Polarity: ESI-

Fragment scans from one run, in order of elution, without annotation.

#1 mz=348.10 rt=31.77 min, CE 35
(206.93,100)
(208.08,4)
(278.98,7)
(280.98,3)
(290.84,36)
(304.05,98)
(305.15,7)

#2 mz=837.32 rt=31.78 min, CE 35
(599.30,7)
(600.35,3)
(601.34,2)
(643.09,8)
(644.23,2)
(657.05,5)
(658.14,2)
(675.15,100)
(676.12,28)
(717.25,2)
(805.23,8)
(806.19,4)

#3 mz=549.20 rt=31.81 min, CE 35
(387.09,100)
(388.12,18)

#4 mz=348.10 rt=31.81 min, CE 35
(206.95,100)
(208.03,4)
(278.87,8)
(280.98,2)
(290.83,40)
(303.99,98)
(305.10,6)

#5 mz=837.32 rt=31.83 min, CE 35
(599.27,11)
(600.38,3)
(601.47,3)
(643.09,6)
(644.19,3)
(656.98,3)
(658.11,3)
(675.11,100)
(676.19,32)
(717.16,3)
(776.98,2)
(790.14,2)
(805.23,15)
(806.26,8)

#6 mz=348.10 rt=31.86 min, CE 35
(207.01,99)
(208.09,5)
(278.89,8)
(280.88,2)
(290.84,37)
(304.04,100)
(305.12,7)

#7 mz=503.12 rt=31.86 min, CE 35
(178.92,3)
(293.02,10)
(323.01,22)
(324.03,4)
(444.92,3)
(456.20,6)
(456.92,14)
(457.80,3)
(459.09,100)
(460.13,5)

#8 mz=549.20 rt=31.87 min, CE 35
(323.99,2)
(342.27,2)
(387.15,100)
(388.12,22)
(480.95,4)
(504.16,2)

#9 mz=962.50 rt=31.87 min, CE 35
(599.28,3)
(914.38,3)
(915.81,13)
(916.45,100)

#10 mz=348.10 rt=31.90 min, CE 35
(207.00,100)
(207.98,6)
(278.88,4)
(280.98,3)
(290.81,38)
(304.00,95)
(305.02,9)

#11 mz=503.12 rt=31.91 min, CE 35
(178.96,8)
(293.10,22)
(294.02,2)
(323.02,37)
(324.15,5)
(456.16,7)
(456.91,44)
(457.99,7)
(459.06,100)
(460.10,3)

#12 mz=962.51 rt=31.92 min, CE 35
(599.37,2)
(916.25,100)

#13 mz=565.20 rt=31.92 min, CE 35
(178.92,27)
(227.18,2)
(271.02,65)
(272.09,5)
(322.77,3)
(339.15,6)
(359.21,3)
(368.04,3)
(409.58,2)
(439.41,4)
(445.12,11)
(454.71,3)
(459.11,3)
(483.16,3)
(485.95,3)
(495.41,4)
(496.77,3)
(497.78,3)
(502.90,4)
(505.25,3)
(508.81,4)
(517.88,19)
(518.64,100)
(519.82,13)
(521.03,20)
(542.44,5)
(547.10,5)
(555.18,6)

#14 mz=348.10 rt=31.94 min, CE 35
(207.02,100)
(208.08,6)
(278.91,6)
(290.82,42)
(304.00,98)
(305.12,9)

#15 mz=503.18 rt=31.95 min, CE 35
(178.96,11)
(220.99,3)
(292.98,66)
(294.12,4)
(323.00,55)
(323.99,7)
(341.06,3)
(444.74,3)
(456.19,12)
(456.79,99)
(457.79,15)
(459.02,100)
(460.07,4)

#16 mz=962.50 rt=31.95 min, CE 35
(599.38,3)
(916.29,100)

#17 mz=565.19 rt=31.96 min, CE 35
(179.01,32)
(271.07,38)
(272.21,5)
(322.86,4)
(339.11,3)
(382.78,3)
(385.23,2)
(402.04,2)
(412.01,2)
(413.17,2)
(428.78,5)
(445.05,5)
(489.64,2)
(496.94,2)
(497.87,2)
(505.93,5)
(516.80,3)
(518.00,30)
(518.82,100)
(519.95,6)
(521.09,11)
(522.06,5)
(542.57,3)
(545.08,3)
(550.07,3)

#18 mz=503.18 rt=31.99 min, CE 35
(179.06,4)
(292.96,49)
(293.97,5)
(323.00,31)
(324.05,5)
(444.71,2)
(456.74,100)
(457.88,11)
(459.15,38)

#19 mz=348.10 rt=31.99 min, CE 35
(207.02,97)
(208.00,5)
(278.86,6)
(290.84,40)
(304.06,100)
(305.13,7)
(320.84,3)

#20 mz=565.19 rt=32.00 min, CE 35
(178.93,32)
(271.05,44)
(271.96,3)
(322.91,7)
(339.07,3)
(445.24,2)
(495.71,4)
(496.64,5)
(498.07,3)
(502.93,4)
(505.12,3)
(506.12,2)
(508.73,2)
(518.04,44)
(518.75,100)
(519.79,9)
(521.03,12)
(527.11,3)
(541.83,3)
(542.53,3)
(546.80,5)

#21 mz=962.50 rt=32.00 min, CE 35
(916.24,100)

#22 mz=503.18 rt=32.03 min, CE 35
(178.97,3)
(292.96,54)
(294.07,3)
(323.02,22)
(324.00,2)
(456.79,100)
(457.82,11)
(459.03,15)

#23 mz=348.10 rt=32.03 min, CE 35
(207.01,92)
(208.10,5)
(278.89,6)
(280.94,2)
(290.85,35)
(304.01,100)
(304.97,6)

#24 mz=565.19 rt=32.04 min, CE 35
(178.41,2)
(179.03,26)
(271.05,19)
(271.99,6)
(322.95,5)
(339.09,2)
(496.85,4)
(517.76,17)
(518.68,100)
(519.72,3)
(520.97,7)
(527.06,2)
(541.72,2)

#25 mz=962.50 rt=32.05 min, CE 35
(916.24,100)

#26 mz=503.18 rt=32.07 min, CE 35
(292.94,50)
(294.10,4)
(323.08,10)
(324.09,2)
(456.73,100)
(457.79,10)
(459.07,7)

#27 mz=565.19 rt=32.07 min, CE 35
(178.89,27)
(271.09,23)
(272.01,4)
(338.97,3)
(496.95,4)
(505.24,3)
(509.10,3)
(518.04,35)
(518.75,100)
(519.94,3)
(521.08,5)
(541.86,3)

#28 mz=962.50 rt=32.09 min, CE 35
(916.26,100)

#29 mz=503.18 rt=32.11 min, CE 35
(292.90,50)
(294.02,5)
(323.07,4)
(456.74,100)
(457.84,13)
(459.07,3)

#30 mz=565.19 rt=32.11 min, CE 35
(178.96,28)
(271.08,24)
(272.05,5)
(322.86,2)
(471.98,2)
(496.73,7)
(517.99,14)
(518.69,100)
(520.60,6)
(521.31,3)

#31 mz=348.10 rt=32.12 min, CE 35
(207.05,100)
(208.03,5)
(278.84,6)
(280.87,2)
(290.81,41)
(303.99,99)
(305.02,6)

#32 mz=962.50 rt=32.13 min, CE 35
(916.29,100)

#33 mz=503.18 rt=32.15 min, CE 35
(292.92,58)
(294.02,5)
(456.21,11)
(456.82,100)
(457.98,13)

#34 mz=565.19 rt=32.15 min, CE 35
(178.90,27)
(271.11,29)
(272.08,3)
(323.01,3)
(339.15,3)
(495.93,3)
(504.07,2)
(506.74,4)
(517.19,3)
(518.17,29)
(518.79,100)
(519.94,6)
(521.11,5)
(527.83,2)
(542.62,5)

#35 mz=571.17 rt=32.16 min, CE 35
(207.01,9)
(207.91,5)
(219.01,3)
(220.93,5)
(304.03,17)
(347.83,100)
(348.90,19)
(349.91,10)
(433.58,4)
(434.69,4)
(480.38,3)
(486.56,3)
(501.76,11)
(502.75,18)
(503.93,5)
(511.99,2)
(512.97,9)
(523.14,3)
(523.81,3)
(524.89,21)
(525.70,7)
(526.55,4)
(535.13,3)
(548.62,3)
(550.24,3)
(551.63,6)
(553.27,4)
(554.28,9)

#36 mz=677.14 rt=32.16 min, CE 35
(218.97,100)
(497.41,3)
(515.16,12)
(516.05,3)
(592.71,3)
(607.04,3)
(608.69,4)
(609.71,3)
(616.52,4)
(629.47,6)
(630.51,5)
(631.18,10)
(631.96,2)
(632.66,6)
(643.08,4)
(659.10,2)

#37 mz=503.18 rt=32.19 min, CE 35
(293.01,51)
(294.09,4)
(456.72,100)
(457.93,11)

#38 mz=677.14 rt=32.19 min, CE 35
(218.87,100)
(219.84,6)
(514.96,19)
(516.08,4)
(540.60,4)
(541.78,4)
(591.67,3)
(592.46,5)
(600.41,3)
(607.79,2)
(608.67,6)
(616.37,2)
(618.25,2)
(629.16,6)
(629.83,9)
(630.99,11)
(632.08,4)
(633.05,7)
(639.52,2)
(644.23,2)
(652.00,2)
(654.18,3)
(658.20,5)

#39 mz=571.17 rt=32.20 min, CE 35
(206.96,18)
(220.98,5)
(304.11,12)
(305.13,3)
(347.81,100)
(348.74,16)
(349.91,15)
(407.20,3)
(434.71,5)
(472.07,3)
(491.07,8)
(494.02,3)
(499.49,4)
(501.74,4)
(502.82,24)
(511.79,4)
(523.64,9)
(524.76,12)
(525.71,7)
(526.64,3)
(527.26,4)
(535.60,3)
(538.29,2)
(546.76,3)
(548.09,3)
(548.83,4)
(551.27,4)
(551.96,4)

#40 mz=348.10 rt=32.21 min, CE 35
(207.02,94)
(208.12,4)
(278.93,7)
(280.97,3)
(290.85,39)
(304.05,100)
(305.04,5)

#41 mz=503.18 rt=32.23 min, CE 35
(292.95,53)
(294.09,4)
(456.80,100)
(457.86,14)

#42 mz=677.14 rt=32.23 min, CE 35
(218.94,100)
(220.05,3)
(341.19,3)
(513.21,4)
(515.07,32)
(516.15,5)
(523.05,3)
(540.29,4)
(592.33,4)
(597.15,3)
(600.27,6)
(607.92,5)
(608.89,4)
(609.78,2)
(629.81,14)
(630.93,13)
(631.92,7)
(633.30,3)
(657.13,5)
(658.42,4)

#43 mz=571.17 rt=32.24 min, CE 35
(207.08,28)
(304.05,21)
(304.96,4)
(328.84,4)
(347.16,5)
(347.84,100)
(349.00,36)
(349.96,11)
(361.04,4)
(362.37,3)
(394.06,4)
(407.50,4)
(409.21,6)
(460.83,3)
(488.96,3)
(490.86,3)
(502.69,29)
(503.89,10)
(513.02,7)
(523.65,10)
(524.83,19)
(525.70,7)
(526.75,5)
(527.87,3)
(548.21,5)
(548.97,4)
(551.06,6)
(553.03,5)

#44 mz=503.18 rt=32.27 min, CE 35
(292.97,52)
(294.08,3)
(456.77,100)
(457.93,10)

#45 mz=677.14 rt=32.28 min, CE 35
(218.97,100)
(219.90,6)
(335.15,5)
(433.10,5)
(472.63,7)
(495.94,5)
(515.03,60)
(516.09,13)
(540.78,7)
(555.06,5)
(592.39,5)
(593.60,7)
(599.29,6)
(607.37,6)
(608.57,14)
(609.60,6)
(615.49,11)
(619.21,4)
(629.26,8)
(630.35,19)
(631.17,18)
(632.02,13)
(633.03,9)
(634.73,5)
(639.91,4)
(657.27,8)
(658.48,5)
(659.22,10)

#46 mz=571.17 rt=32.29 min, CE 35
(162.97,2)
(207.03,19)
(207.97,3)
(219.02,2)
(220.83,4)
(303.99,18)
(347.84,100)
(348.87,22)
(349.92,18)
(363.14,3)
(385.72,2)
(409.17,2)
(457.33,2)
(486.39,3)
(490.75,9)
(491.36,2)
(501.66,7)
(502.68,23)
(503.74,6)
(512.12,3)
(513.00,4)
(523.51,11)
(524.50,18)
(525.77,9)
(526.61,6)
(527.51,4)
(547.82,4)
(553.00,2)

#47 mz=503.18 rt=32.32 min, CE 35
(292.98,55)
(294.09,4)
(323.09,3)
(419.88,4)
(444.91,3)
(446.79,2)
(456.12,7)
(456.76,100)
(457.82,17)

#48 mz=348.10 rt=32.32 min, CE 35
(206.96,91)
(208.00,7)
(278.84,7)
(280.88,3)
(290.81,39)
(304.00,100)
(305.08,7)

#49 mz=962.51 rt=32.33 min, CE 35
(916.29,100)

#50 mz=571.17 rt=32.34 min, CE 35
(207.12,18)
(208.04,5)
(209.00,4)
(304.00,17)
(305.18,3)
(328.88,3)
(347.86,100)
(348.90,15)
(349.85,17)
(408.89,3)
(434.91,4)
(436.28,2)
(460.79,4)
(481.94,3)
(492.31,4)
(499.13,4)
(501.43,10)
(502.60,19)
(503.73,5)
(513.03,3)
(513.99,2)
(515.07,2)
(523.85,3)
(524.89,21)
(526.03,5)
(527.12,3)
(552.24,6)
(554.25,3)

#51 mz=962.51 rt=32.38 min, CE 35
(916.29,100)
